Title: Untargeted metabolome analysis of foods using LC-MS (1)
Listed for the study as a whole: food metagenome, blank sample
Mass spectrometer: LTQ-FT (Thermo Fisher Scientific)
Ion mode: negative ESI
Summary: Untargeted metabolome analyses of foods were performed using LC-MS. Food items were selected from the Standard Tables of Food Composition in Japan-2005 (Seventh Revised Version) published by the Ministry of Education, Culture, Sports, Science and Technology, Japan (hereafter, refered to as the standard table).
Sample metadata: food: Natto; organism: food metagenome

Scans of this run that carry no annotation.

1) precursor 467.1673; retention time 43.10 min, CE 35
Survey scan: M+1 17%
244.190;66|264.183;46|276.166;92|305.286;112|323.216;1000|365.376;56|405.120;68|423.312;89|448.323;73|449.306;131

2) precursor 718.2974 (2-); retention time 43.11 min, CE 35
593.329;50|678.575;779|679.394;61|687.382;1000|687.986;757|696.499;521|700.309;257|701.029;136|709.298;171|808.329;43

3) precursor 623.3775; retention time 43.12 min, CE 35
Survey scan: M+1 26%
423.458;33|593.451;1000|605.441;84

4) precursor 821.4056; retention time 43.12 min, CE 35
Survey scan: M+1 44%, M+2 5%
502.393;131|532.300;719|621.366;112|672.316;60|690.405;74|773.396;175|785.442;131|791.452;1000|802.362;81|803.431;888

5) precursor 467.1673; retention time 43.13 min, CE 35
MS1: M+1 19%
276.222;69|301.943;93|323.226;1000|336.385;58|365.172;83|387.343;43|405.229;58|423.495;50|449.371;156|458.831;43

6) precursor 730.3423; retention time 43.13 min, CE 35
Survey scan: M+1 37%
314.169;208|526.363;82|599.369;51|668.381;84|685.543;75|686.531;157|694.397;84|700.383;350|711.515;367|712.405;1000

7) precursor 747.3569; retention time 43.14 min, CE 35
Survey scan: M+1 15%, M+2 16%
704.708;36|730.336;1000|731.192;42

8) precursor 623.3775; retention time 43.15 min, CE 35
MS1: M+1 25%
423.376;37|593.454;1000|605.416;84

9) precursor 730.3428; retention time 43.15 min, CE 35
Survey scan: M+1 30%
314.197;167|668.418;83|682.539;86|685.669;62|686.438;171|694.397;98|699.927;113|700.529;300|711.602;383|712.457;1000

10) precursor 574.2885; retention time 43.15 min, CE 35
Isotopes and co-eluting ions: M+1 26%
214.125;46|257.145;127|258.209;36|275.189;60|388.298;1000|389.357;226|406.260;513|407.365;96|556.326;160|557.327;72

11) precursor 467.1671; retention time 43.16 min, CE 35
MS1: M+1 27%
227.094;82|275.944;63|302.149;78|323.277;1000|336.302;50|364.972;60|405.100;47|423.426;53|432.528;49|449.258;110

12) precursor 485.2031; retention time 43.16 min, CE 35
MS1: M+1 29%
225.113;1000|226.224;190|241.158;350|242.235;157|353.329;361|354.207;159|369.340;493|370.366;240|441.308;462|467.219;286

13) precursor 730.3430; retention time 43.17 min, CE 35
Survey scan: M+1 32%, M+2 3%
314.141;177|526.375;71|668.458;74|682.363;56|685.527;47|686.505;216|694.449;119|700.402;364|711.521;317|712.396;1000

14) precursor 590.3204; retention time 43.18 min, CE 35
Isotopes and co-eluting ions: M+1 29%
474.370;456|475.372;1000|546.419;84|571.354;99|572.374;68

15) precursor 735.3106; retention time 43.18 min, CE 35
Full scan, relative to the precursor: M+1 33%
717.332;1000|718.353;32

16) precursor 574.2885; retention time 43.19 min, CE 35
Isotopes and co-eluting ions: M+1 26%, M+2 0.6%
257.159;127|258.175;31|275.256;50|388.267;1000|389.270;209|406.268;519|407.372;100|556.308;156|557.314;53

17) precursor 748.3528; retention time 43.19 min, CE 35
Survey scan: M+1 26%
599.461;31|704.602;37|730.338;1000

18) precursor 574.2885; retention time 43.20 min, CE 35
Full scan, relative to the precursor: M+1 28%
257.146;114|275.191;56|388.288;1000|389.273;231|406.266;540|407.278;80|556.330;154|557.370;69

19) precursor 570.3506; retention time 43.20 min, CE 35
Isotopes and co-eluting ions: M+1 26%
197.137;130|229.274;133|241.100;1000|440.301;239|454.361;88|525.448;183|526.441;127|539.357;86|551.353;482|552.351;447

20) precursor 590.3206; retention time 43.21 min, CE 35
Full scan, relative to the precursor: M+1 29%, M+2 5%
474.409;475|475.382;1000|546.383;100|571.353;66|572.342;63

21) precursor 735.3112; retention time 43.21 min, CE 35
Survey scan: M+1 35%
583.438;39|601.466;44|687.205;32|690.445;40|691.486;89|699.137;73|717.380;1000|718.270;59

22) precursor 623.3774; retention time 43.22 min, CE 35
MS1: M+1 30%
423.347;36|593.481;1000|594.422;340|605.393;76

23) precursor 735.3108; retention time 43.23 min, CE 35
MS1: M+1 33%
583.390;59|601.263;33|691.598;32|717.347;1000|718.351;37

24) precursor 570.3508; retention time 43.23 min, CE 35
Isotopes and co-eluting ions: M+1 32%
197.158;111|229.196;127|241.128;1000|440.368;149|455.339;53|525.367;125|526.442;68|539.406;113|551.342;500|552.306;413

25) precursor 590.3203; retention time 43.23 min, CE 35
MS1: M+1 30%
474.385;491|475.356;1000|546.380;102|571.371;31|572.422;56

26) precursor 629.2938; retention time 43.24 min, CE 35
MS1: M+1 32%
314.217;393|425.340;53|429.253;38|567.445;37|585.436;56|598.506;37|599.558;31|610.623;174|611.349;1000

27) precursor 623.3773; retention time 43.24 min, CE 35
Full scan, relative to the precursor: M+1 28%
423.479;36|480.373;36|593.458;1000|594.446;339|605.464;99|606.451;36

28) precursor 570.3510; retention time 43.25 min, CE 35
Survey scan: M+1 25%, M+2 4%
197.090;133|229.183;152|241.179;1000|328.288;73|440.468;137|525.378;100|526.297;90|539.406;91|551.328;470|552.323;457

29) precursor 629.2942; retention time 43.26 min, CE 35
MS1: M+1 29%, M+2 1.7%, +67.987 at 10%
314.143;336|425.327;51|429.379;33|567.504;39|585.416;40|599.500;33|611.239;1000

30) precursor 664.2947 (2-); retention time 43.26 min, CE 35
519.360;198|520.451;110|619.378;249|620.392;280|633.416;579|634.524;430|645.520;1000|646.429;866|654.687;194|655.397;117

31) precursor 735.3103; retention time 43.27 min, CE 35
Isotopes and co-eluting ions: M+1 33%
700.339;31|717.477;152|718.352;1000|719.296;50

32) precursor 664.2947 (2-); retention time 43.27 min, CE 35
520.453;132|620.513;353|621.475;245|633.854;219|634.592;304|635.421;125|641.362;889|646.458;1000|647.334;901|655.461;341

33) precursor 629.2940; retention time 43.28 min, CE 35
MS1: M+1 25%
314.166;351|425.282;64|429.214;35|585.475;39|599.391;37|611.253;1000

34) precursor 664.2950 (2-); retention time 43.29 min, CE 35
519.578;128|562.417;103|619.393;423|620.426;339|633.492;632|634.438;334|645.437;849|646.384;1000|654.634;193|655.280;168

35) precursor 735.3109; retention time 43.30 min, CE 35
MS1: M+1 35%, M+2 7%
584.453;33|602.159;31|604.359;37|692.498;34|717.266;101|718.388;1000|719.278;61

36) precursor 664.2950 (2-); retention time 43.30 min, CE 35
520.396;108|620.328;239|621.487;256|633.787;201|634.600;195|635.530;136|641.417;536|646.417;981|647.297;1000|655.089;123

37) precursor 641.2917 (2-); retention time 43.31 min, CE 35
494.472;53|560.422;1000|610.470;55|622.383;57|623.332;46|631.482;51|941.474;31|989.522;53|1121.563;92

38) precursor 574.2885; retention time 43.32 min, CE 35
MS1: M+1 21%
214.134;30|257.108;130|275.118;64|388.254;1000|406.272;414|530.421;45|556.237;235

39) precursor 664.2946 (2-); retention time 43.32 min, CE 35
519.483;90|619.328;449|620.425;332|633.483;411|634.406;303|642.531;76|645.352;686|646.389;1000|654.740;208|655.446;87

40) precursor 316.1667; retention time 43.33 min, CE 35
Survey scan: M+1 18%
130.076;348|143.119;74|187.112;1000|199.128;55|272.256;740

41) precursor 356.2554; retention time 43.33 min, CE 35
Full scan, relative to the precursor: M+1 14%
130.030;1000|225.217;469|243.138;37|312.363;437|326.297;34

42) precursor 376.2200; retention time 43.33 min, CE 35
147.048;120|164.023;1000|211.101;143|228.248;316|332.260;366|346.233;304

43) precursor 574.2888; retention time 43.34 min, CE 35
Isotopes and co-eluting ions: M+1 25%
257.095;139|275.232;49|388.262;1000|406.262;477|530.360;60|555.601;55|556.368;223|564.862;32

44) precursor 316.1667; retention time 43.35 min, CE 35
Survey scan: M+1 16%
130.012;320|143.132;39|187.097;1000|199.143;42|272.280;576

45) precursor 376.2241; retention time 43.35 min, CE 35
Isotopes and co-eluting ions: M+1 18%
147.012;128|163.988;1000|211.236;98|228.159;358|332.306;384|346.198;337

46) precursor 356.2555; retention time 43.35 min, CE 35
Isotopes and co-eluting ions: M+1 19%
130.011;1000|225.141;522|243.133;36|312.307;480

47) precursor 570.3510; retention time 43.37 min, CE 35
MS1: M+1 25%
197.075;110|229.179;160|241.107;1000|242.164;91|328.322;54|552.349;236|553.422;59

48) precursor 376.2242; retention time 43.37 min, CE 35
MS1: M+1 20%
147.050;156|164.092;1000|211.183;130|228.164;326|332.247;398|346.215;334

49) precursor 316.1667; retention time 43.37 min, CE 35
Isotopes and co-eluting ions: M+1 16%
130.023;341|143.126;70|187.046;1000|199.131;61|272.192;614

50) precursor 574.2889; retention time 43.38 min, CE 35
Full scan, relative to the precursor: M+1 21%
257.105;154|275.087;51|388.256;1000|406.265;439|530.436;65|555.332;74|556.345;284|564.943;31

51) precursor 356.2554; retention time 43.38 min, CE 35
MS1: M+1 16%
130.072;1000|225.207;475|312.368;471

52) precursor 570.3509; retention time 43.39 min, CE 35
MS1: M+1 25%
197.141;121|229.202;174|241.124;1000|242.116;118|328.292;38|552.277;198|553.452;34

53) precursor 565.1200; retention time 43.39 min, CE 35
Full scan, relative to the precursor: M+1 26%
367.189;115|371.129;168|490.432;72|502.380;93|520.310;1000|521.426;214|534.370;393|546.256;570|547.283;104|555.401;109

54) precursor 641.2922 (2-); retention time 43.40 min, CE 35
494.467;42|560.505;1000|610.458;51|622.359;33|623.372;46|631.600;31|989.562;42|1121.502;66

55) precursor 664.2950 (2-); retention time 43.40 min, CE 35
423.267;123|533.469;109|620.331;266|621.504;220|634.432;204|641.341;733|646.492;1000|647.404;711|655.226;103|655.888;127

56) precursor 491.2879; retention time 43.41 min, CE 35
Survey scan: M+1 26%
179.036;891|259.097;108|267.178;135|278.183;304|315.237;112|316.326;117|360.226;561|429.327;110|447.316;445|473.261;1000

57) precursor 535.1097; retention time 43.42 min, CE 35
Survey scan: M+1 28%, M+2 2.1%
172.940;106|193.106;83|297.038;128|341.166;834|359.181;70|367.115;1000|490.370;67|504.453;83|516.431;68|517.344;180

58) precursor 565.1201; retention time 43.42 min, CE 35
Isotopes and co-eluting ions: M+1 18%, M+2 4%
172.964;109|367.182;695|371.071;1000|389.057;170|520.330;662|521.550;281|534.424;237|535.504;136|546.317;488|547.373;146

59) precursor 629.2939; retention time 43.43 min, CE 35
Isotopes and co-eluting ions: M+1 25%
314.204;416|315.268;70|425.268;76|429.274;35|611.373;1000|612.313;331

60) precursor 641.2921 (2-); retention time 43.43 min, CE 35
560.352;1000|560.974;295|596.398;59|597.372;70|610.395;66|622.500;80|623.482;65|989.621;74|1121.580;81|1122.641;43

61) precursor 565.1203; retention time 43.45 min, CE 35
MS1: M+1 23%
173.031;111|193.215;97|327.167;89|367.161;628|371.034;1000|389.140;105|520.398;388|534.330;94|546.279;321|547.290;179

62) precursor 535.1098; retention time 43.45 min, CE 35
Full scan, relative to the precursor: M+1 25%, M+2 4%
297.174;99|341.129;837|359.155;98|367.087;1000|490.305;171|491.280;106|504.351;560|505.349;153|516.195;233|517.320;541

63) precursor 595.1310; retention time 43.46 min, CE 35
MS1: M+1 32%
255.132;148|256.057;132|284.080;614|285.087;1000|286.101;276|429.185;226|430.240;642|448.195;151|466.319;131|576.332;532

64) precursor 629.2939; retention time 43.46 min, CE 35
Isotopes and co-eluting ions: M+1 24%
314.164;401|315.275;69|425.259;78|429.293;38|611.330;1000|612.418;348

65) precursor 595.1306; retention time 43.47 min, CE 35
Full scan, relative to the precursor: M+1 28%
284.128;537|285.102;855|286.072;287|371.207;1000|389.134;217|397.160;837|430.190;534|466.213;226|576.343;676|577.263;537

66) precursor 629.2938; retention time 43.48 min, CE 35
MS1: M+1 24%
314.173;397|315.261;76|425.247;77|429.370;40|611.338;1000|612.441;353

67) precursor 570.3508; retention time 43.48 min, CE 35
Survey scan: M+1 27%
197.165;109|198.196;76|229.192;122|230.103;80|241.107;1000|242.110;608|243.187;91|528.369;63|553.281;295|554.445;148

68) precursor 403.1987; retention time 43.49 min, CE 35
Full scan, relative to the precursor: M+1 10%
129.934;126|142.977;37|241.181;37|244.199;66|256.253;57|272.222;157|274.150;434|329.325;64|373.237;1000|385.236;251

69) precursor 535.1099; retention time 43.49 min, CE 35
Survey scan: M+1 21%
242.244;58|297.219;32|419.504;35|447.241;274|472.377;93|490.396;203|504.445;1000|505.395;70|516.366;487|517.304;46

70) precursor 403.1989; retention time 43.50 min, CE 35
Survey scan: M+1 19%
130.021;155|143.021;49|244.197;70|256.236;46|272.167;143|274.152;422|329.298;53|343.183;32|373.278;1000|385.269;255

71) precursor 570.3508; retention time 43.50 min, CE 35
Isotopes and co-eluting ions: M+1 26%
197.053;119|229.259;196|230.253;103|241.113;1000|242.212;779|243.211;73|329.273;72|527.554;82|553.346;392|554.426;160

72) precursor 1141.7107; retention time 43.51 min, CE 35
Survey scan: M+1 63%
958.016;85|979.922;75|1079.307;81|1088.103;106|1097.490;99|1101.411;91|1105.354;73|1110.617;234|1111.543;80|1123.465;1000

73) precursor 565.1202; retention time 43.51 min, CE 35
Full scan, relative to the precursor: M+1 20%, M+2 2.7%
173.005;99|193.025;57|197.049;73|327.188;123|367.150;921|371.087;1000|389.102;114|521.345;65|522.288;291|547.142;102

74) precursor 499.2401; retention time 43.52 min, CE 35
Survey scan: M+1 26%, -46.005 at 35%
213.149;289|228.258;669|243.211;179|453.362;368|454.499;384|455.427;253|468.383;378|469.295;1000|481.314;372|482.363;277

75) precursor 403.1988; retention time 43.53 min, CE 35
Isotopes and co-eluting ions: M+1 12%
130.046;127|142.962;42|244.251;79|254.194;30|256.173;74|272.185;141|274.228;432|329.229;54|373.237;1000|385.356;199

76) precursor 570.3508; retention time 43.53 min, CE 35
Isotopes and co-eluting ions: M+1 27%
197.134;134|198.150;93|229.160;208|230.202;117|241.094;1000|242.090;625|243.116;132|528.434;82|553.359;341|554.318;157

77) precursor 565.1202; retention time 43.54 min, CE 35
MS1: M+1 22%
172.958;90|193.083;59|327.141;94|367.158;769|371.097;1000|389.227;107|521.469;113|522.452;224|535.441;58|547.204;142

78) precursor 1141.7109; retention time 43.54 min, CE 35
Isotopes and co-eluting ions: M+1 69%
966.616;68|1079.479;96|1088.484;108|1097.714;136|1101.592;168|1105.494;69|1110.373;284|1111.401;110|1122.766;173|1123.543;1000

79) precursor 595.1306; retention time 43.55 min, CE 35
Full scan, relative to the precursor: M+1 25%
327.196;167|371.124;1000|389.208;246|397.063;742|466.266;451|508.358;188|551.288;288|552.373;220|577.308;926|578.360;294

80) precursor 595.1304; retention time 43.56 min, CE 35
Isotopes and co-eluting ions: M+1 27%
197.086;85|265.107;82|327.099;80|371.040;1000|389.080;157|397.068;809|466.390;74|552.327;92|577.233;324|578.366;154

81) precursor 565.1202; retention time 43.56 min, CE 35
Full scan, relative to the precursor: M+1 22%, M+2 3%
172.950;83|193.089;60|327.095;98|341.092;65|367.095;852|371.059;1000|372.146;76|389.137;92|522.390;160|547.136;77

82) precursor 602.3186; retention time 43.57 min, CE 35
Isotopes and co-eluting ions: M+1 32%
223.219;78|261.221;1000|275.143;80|372.316;138|486.464;184|557.390;116|558.448;79|583.477;572|584.358;324|592.577;150

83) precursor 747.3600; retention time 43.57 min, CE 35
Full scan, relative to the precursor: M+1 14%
703.438;43|729.411;1000

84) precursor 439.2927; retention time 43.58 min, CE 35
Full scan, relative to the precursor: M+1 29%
183.213;55|211.193;75|227.116;1000

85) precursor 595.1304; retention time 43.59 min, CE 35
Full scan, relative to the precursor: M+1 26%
327.109;129|353.136;84|371.167;1000|389.273;177|397.078;908|466.292;146|551.385;119|552.476;92|577.226;715|578.348;219

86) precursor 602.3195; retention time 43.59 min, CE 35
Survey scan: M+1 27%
223.130;119|261.128;1000|372.243;144|486.417;150|487.383;93|557.364;123|558.408;117|583.346;446|584.318;446|592.870;123

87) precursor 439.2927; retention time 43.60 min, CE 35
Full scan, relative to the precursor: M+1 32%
183.141;83|211.208;62|227.107;1000|395.432;39

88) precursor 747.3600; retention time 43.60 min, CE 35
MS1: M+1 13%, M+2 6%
702.449;56|703.469;43|729.343;1000

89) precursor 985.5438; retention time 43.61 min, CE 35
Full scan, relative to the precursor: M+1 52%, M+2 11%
513.483;53|538.396;53|556.426;54|866.516;66|884.512;82|923.411;64|941.517;583|949.581;41|966.678;266|967.487;1000

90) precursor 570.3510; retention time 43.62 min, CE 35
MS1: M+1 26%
197.151;106|229.228;160|241.192;1000|328.259;83|539.415;108|540.438;45|551.369;218|552.429;238

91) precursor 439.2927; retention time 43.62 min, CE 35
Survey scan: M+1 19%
183.179;73|211.098;71|227.111;1000|308.216;36|395.334;57

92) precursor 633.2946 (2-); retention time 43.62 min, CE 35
486.253;35|543.374;45|552.365;1000|602.366;46|614.403;77|615.394;87|973.509;61|1105.527;95

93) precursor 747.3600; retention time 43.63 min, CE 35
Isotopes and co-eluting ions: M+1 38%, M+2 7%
702.432;45|703.591;54|728.662;105|729.416;1000

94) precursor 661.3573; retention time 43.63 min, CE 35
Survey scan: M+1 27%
545.369;123|546.602;97|599.169;84|616.496;311|617.382;242|631.659;197|636.934;210|642.757;547|643.433;923|651.934;1000

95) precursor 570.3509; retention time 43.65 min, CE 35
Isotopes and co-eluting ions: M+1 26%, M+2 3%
197.138;130|227.070;41|229.152;124|241.106;1000|310.190;51|340.224;42|539.383;262|540.291;70|551.360;319|552.393;326

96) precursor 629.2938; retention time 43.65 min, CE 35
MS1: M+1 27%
314.160;378|425.352;52|429.289;38|567.318;35|584.365;47|598.479;33|610.554;110|611.330;1000

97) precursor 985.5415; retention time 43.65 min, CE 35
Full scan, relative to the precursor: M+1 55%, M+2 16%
513.389;61|556.316;37|866.473;117|884.626;151|923.372;37|941.028;48|941.662;719|966.714;150|967.495;1000

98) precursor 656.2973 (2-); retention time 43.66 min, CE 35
413.129;82|431.204;115|611.544;101|612.434;227|625.373;85|626.456;171|637.526;279|638.416;1000|639.509;89|646.784;72

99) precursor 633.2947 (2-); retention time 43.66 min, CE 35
486.472;43|543.462;60|552.465;1000|602.265;44|614.438;38|615.373;101|973.500;36|1105.512;92|1106.602;37

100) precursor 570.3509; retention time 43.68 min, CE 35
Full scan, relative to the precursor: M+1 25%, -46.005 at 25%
197.159;115|229.198;140|241.114;1000|266.332;115|310.293;78|328.403;89|539.358;411|540.394;147|551.338;440|552.440;392
